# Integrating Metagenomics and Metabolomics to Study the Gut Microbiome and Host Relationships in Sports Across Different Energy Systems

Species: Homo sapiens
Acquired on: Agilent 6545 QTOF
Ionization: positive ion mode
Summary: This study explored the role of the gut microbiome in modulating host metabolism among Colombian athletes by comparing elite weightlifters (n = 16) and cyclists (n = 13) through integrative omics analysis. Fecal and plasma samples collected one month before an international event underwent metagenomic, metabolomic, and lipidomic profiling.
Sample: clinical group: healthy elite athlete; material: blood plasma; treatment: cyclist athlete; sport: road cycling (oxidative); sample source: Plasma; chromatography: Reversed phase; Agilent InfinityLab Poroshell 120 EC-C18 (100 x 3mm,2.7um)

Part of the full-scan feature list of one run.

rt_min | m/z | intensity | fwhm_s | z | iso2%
17.21 | 135.044 | 1.8e3 | 12 | - | -
17.21 | 790.690 | 1.6e3 | 17 | - | -
17.23 | 805.613 | 3.1e3 | 13 | - | -
17.23 | 579.125 | 2.8e3 | 40 | - | -
17.23 | 184.087 | 2.6e3 | 16 | - | -
17.23 | 890.806 | 2.4e3 | 38 | - | -
17.23 | 298.380 | 2.4e3 | 84 | - | -
17.25 | 883.495 | 6.7e3 | 45 | - | -
17.25 | 992.751 | 5.2e3 | 69 | - | -
17.25 | 1056.286 | 2.6e3 | 69 | 1 | -
17.25 | 584.475 | 2.4e3 | 20 | - | -
17.25 | 933.512 | 2.4e3 | 41 | - | -
17.25 | 401.343 | 1.8e3 | 4 | - | -
17.25 | 951.481 | 1.8e3 | 18 | - | -
17.25 | 850.666 | 1.6e3 | 7 | - | -
17.26 | 537.536 | 6.7e3 | 21 | 1 | -
17.26 | 577.519 | 2.6e3 | 25 | - | -
17.26 | 934.808 | 2.2e3 | 20 | - | -
17.26 | 631.484 | 1.9e3 | 19 | - | -
17.26 | 855.659 | 1.8e3 | 9 | - | -
17.26 | 809.741 | 1.7e3 | 6 | - | -
17.28 | 429.373 | 4.7e3 | 16 | - | -
17.28 | 445.368 | 2.9e3 | 13 | - | -
17.28 | 505.425 | 2.7e3 | 18 | - | -
17.28 | 823.535 | 2.5e3 | 9 | - | -
17.28 | 664.625 | 2.5e3 | 18 | - | -
17.28 | 600.468 | 2.2e3 | 13 | - | -
17.28 | 748.613 | 1.7e3 | 6 | - | -
17.30 | 799.633 | 3.0e3 | 7 | - | -
17.30 | 135.117 | 2.2e3 | 10 | - | -
17.30 | 842.493 | 2.1e3 | 5 | - | -
17.30 | 929.481 | 2.0e3 | 21 | - | -
17.30 | 559.518 | 1.8e3 | 9 | - | -
17.31 | 898.464 | 3.5e3 | 40 | - | -
17.31 | 924.482 | 3.1e3 | 46 | - | -
17.31 | 445.121 | 3.0e3 | 9 | - | -
17.31 | 573.452 | 2.7e3 | 23 | - | -
17.31 | 888.483 | 2.3e3 | 19 | - | -
17.31 | 719.538 | 2.1e3 | 48 | - | -
17.33 | 970.741 | 4.7e3 | 50 | - | -
17.33 | 371.102 | 4.6e3 | 10 | - | -
17.33 | 910.517 | 4.1e3 | 44 | - | -
17.33 | 89.060 | 3.2e3 | 32 | - | -
17.33 | 868.965 | 2.7e3 | 58 | - | -
17.33 | 854.289 | 2.3e3 | 39 | - | -
17.33 | 283.264 | 2.3e3 | 34 | - | -
17.33 | 888.534 | 2.3e3 | 9 | - | -
17.33 | 430.090 | 2.0e3 | 19 | - | -
17.35 | 850.785 | 4.0e3 | 49 | - | -
17.35 | 841.488 | 3.3e3 | 80 | - | -
17.35 | 633.451 | 2.6e3 | 16 | - | -
17.35 | 816.628 | 2.5e3 | 9 | - | -
17.35 | 281.248 | 2.5e3 | 47 | - | -
17.35 | 551.469 | 2.2e3 | 16 | - | -
17.35 | 533.456 | 2.1e3 | 6 | - | -
17.35 | 875.790 | 2.0e3 | 32 | - | -
17.35 | 898.641 | 2.0e3 | 5 | - | -
17.35 | 823.760 | 1.9e3 | 28 | - | -
17.35 | 855.170 | 1.5e3 | 10 | - | -
17.36 | 848.772 | 5.6e3 | 41 | 1 | -
17.36 | 993.255 | 5.3e3 | 60 | - | -
17.36 | 1073.309 | 3.1e3 | 49 | 1 | -
17.36 | 584.427 | 2.5e3 | 9 | - | -
17.36 | 918.814 | 2.0e3 | 18 | - | -
17.36 | 776.610 | 1.6e3 | 10 | - | -
17.38 | 768.710 | 2.6e3 | 5 | - | -
17.38 | 599.464 | 2.1e3 | 16 | - | -
17.38 | 902.814 | 2.0e3 | 20 | - | -
17.38 | 383.203 | 1.7e3 | 12 | - | -
17.40 | 101.060 | 7.5e3 | 4 | - | -
17.40 | 371.316 | 7.3e3 | 5 | - | -
17.40 | 855.577 | 6.3e3 | 29 | - | -
17.40 | 567.418 | 5.3e3 | 14 | - | -
17.40 | 971.243 | 3.6e3 | 58 | 2 | -
17.40 | 854.621 | 3.5e3 | 57 | - | -
17.40 | 816.215 | 3.3e3 | 54 | - | -
17.40 | 699.597 | 3.1e3 | 60 | - | -
17.40 | 878.472 | 3.1e3 | 44 | - | -
17.40 | 549.411 | 2.9e3 | 12 | - | -
17.40 | 1067.647 | 2.8e3 | 35 | 1 | -
17.40 | 883.975 | 2.6e3 | 34 | - | -
17.40 | 393.320 | 2.5e3 | 4 | - | -
17.40 | 869.635 | 2.4e3 | 7 | - | -
17.40 | 863.791 | 2.3e3 | 25 | - | -
17.40 | 767.699 | 2.0e3 | 59 | - | -
17.40 | 571.432 | 2.0e3 | 25 | - | -
17.40 | 825.483 | 2.0e3 | 10 | - | -
17.40 | 923.470 | 1.7e3 | 7 | - | -
17.40 | 800.533 | 1.6e3 | 8 | - | -
17.40 | 825.614 | 1.6e3 | 7 | - | -
17.41 | 516.424 | 7.1e3 | 12 | 1 | -
17.41 | 924.272 | 5.7e3 | 15 | 1 | 93
17.41 | 111.044 | 5.5e3 | 5 | - | -
17.41 | 355.285 | 3.2e3 | 10 | - | -
17.41 | 868.514 | 3.2e3 | 39 | - | -
17.41 | 691.566 | 2.7e3 | 31 | - | -
17.41 | 854.656 | 2.7e3 | 31 | - | -
17.41 | 212.237 | 2.6e3 | 20 | - | -
17.41 | 867.502 | 2.6e3 | 23 | - | -
17.41 | 890.498 | 2.4e3 | 17 | - | -
17.41 | 774.544 | 2.1e3 | 16 | - | -
17.41 | 923.772 | 1.9e3 | 22 | - | -
17.41 | 930.488 | 1.7e3 | 18 | - | -
17.41 | 994.259 | 1.7e3 | 6 | - | -
17.43 | 284.332 | 6.6e3 | 162 | - | -
17.43 | 1072.309 | 3.4e3 | 40 | - | -
17.43 | 327.254 | 2.2e3 | 5 | - | -
17.43 | 826.559 | 2.0e3 | 13 | - | -
17.43 | 911.521 | 1.9e3 | 14 | - | -
17.43 | 675.525 | 1.8e3 | 7 | - | -
17.43 | 801.180 | 1.8e3 | 8 | - | -
17.43 | 295.103 | 1.8e3 | 18 | - | -
17.44 | 601.528 | 5.7e3 | 11 | 1 | -
17.44 | 758.222 | 4.5e3 | 53 | - | -
17.44 | 922.470 | 2.8e3 | 93 | - | -
17.44 | 817.214 | 2.6e3 | 33 | - | -
17.44 | 1075.307 | 2.3e3 | 39 | - | -
17.44 | 312.361 | 2.2e3 | 6 | - | -
17.44 | 901.805 | 2.2e3 | 23 | - | -
17.44 | 927.721 | 2.0e3 | 5 | - | -
17.44 | 898.784 | 2.0e3 | 25 | - | -
17.44 | 853.170 | 1.8e3 | 5 | - | -
17.46 | 279.232 | 4.0e3 | 35 | - | -
17.46 | 932.508 | 3.7e3 | 75 | - | -
17.46 | 822.755 | 3.4e3 | 57 | - | -
17.46 | 974.482 | 3.0e3 | 40 | - | -
17.46 | 934.520 | 2.7e3 | 22 | - | -
17.46 | 885.512 | 2.4e3 | 50 | - | -
17.46 | 778.692 | 2.4e3 | 46 | - | -
17.46 | 601.479 | 2.2e3 | 21 | - | -
17.46 | 587.456 | 2.1e3 | 9 | - | -
17.46 | 227.201 | 2.0e3 | 8 | - | -
17.46 | 925.486 | 1.9e3 | 12 | - | -
17.46 | 119.086 | 1.9e3 | 9 | - | -
17.48 | 888.803 | 7.5e3 | 54 | 1 | -
17.48 | 723.510 | 3.8e3 | 108 | - | -
17.48 | 869.299 | 2.8e3 | 59 | - | -
17.48 | 839.236 | 2.5e3 | 48 | - | -
17.48 | 883.305 | 2.3e3 | 27 | - | -
17.49 | 862.786 | 3.5e3 | 36 | - | -
17.49 | 876.801 | 3.4e3 | 38 | - | -
17.49 | 900.802 | 2.9e3 | 57 | - | -
17.49 | 600.469 | 2.4e3 | 22 | - | -
17.49 | 599.464 | 2.3e3 | 15 | - | -
17.49 | 777.581 | 2.2e3 | 99 | - | -
17.49 | 799.182 | 2.0e3 | 28 | - | -
17.49 | 1055.298 | 1.9e3 | 10 | - | -
17.49 | 593.599 | 1.9e3 | 10 | - | -
17.49 | 740.678 | 1.8e3 | 5 | - | -
17.51 | 123.117 | 6.6e3 | 5 | - | -
17.51 | 537.397 | 6.0e3 | 19 | - | -
17.51 | 532.440 | 4.5e3 | 18 | 1 | -
17.51 | 447.346 | 3.3e3 | 22 | - | -
17.51 | 824.769 | 2.8e3 | 72 | 1 | -
17.51 | 740.641 | 2.3e3 | 45 | - | -
17.51 | 752.673 | 1.9e3 | 11 | - | -
17.51 | 383.332 | 1.9e3 | 5 | - | -
17.51 | 445.120 | 1.7e3 | 4 | - | -
17.51 | 879.745 | 1.7e3 | 6 | - | -
17.53 | 1000.791 | 7.8e3 | 6 | 1 | -
17.53 | 135.117 | 7.3e3 | 6 | - | -
17.53 | 111.117 | 6.9e3 | 5 | - | -
17.53 | 149.133 | 6.6e3 | 4 | - | -
17.53 | 57.070 | 6.0e3 | 8 | - | -
17.53 | 139.112 | 6.0e3 | 5 | - | -
17.53 | 95.086 | 5.0e3 | 7 | - | -
17.53 | 360.324 | 4.9e3 | 5 | - | -
17.53 | 55.054 | 4.9e3 | 4 | - | -
17.53 | 111.080 | 4.8e3 | 5 | - | -
17.53 | 83.086 | 4.3e3 | 5 | - | -
17.53 | 107.086 | 4.2e3 | 7 | - | -
17.53 | 71.086 | 4.2e3 | 10 | - | -
17.53 | 163.148 | 3.5e3 | 5 | - | -
17.53 | 81.070 | 3.5e3 | 6 | - | -
17.53 | 815.214 | 3.4e3 | 60 | - | -
17.53 | 679.433 | 3.4e3 | 10 | - | -
17.53 | 265.253 | 3.3e3 | 6 | - | -
17.53 | 279.160 | 3.2e3 | 6 | - | -
17.53 | 121.040 | 2.6e3 | 6 | - | -
17.53 | 686.442 | 2.4e3 | 6 | - | -
17.53 | 121.072 | 1.9e3 | 44 | - | -
17.53 | 898.612 | 1.8e3 | 15 | - | -
17.54 | 121.101 | 7.5e3 | 6 | - | -
17.54 | 838.237 | 5.7e3 | 46 | - | -
17.54 | 97.065 | 4.7e3 | 5 | - | -
17.54 | 656.512 | 4.0e3 | 10 | 1 | -
17.54 | 851.789 | 2.7e3 | 43 | - | -
17.54 | 304.334 | 2.2e3 | 70 | - | -
17.54 | 420.319 | 1.9e3 | 8 | - | -
17.54 | 1054.298 | 1.7e3 | 18 | - | -
17.56 | 299.351 | 5.9e3 | 48 | - | -
17.56 | 874.787 | 3.8e3 | 50 | - | -
17.56 | 883.641 | 3.2e3 | 69 | - | -
17.56 | 89.060 | 3.2e3 | 41 | - | -
17.56 | 538.399 | 2.7e3 | 14 | - | -
17.56 | 877.805 | 2.2e3 | 32 | - | -
17.56 | 868.630 | 1.9e3 | 12 | - | -
17.56 | 661.465 | 1.9e3 | 8 | - | -
17.56 | 547.433 | 1.8e3 | 8 | - | -
17.58 | 398.343 | 3.9e3 | 10 | - | -
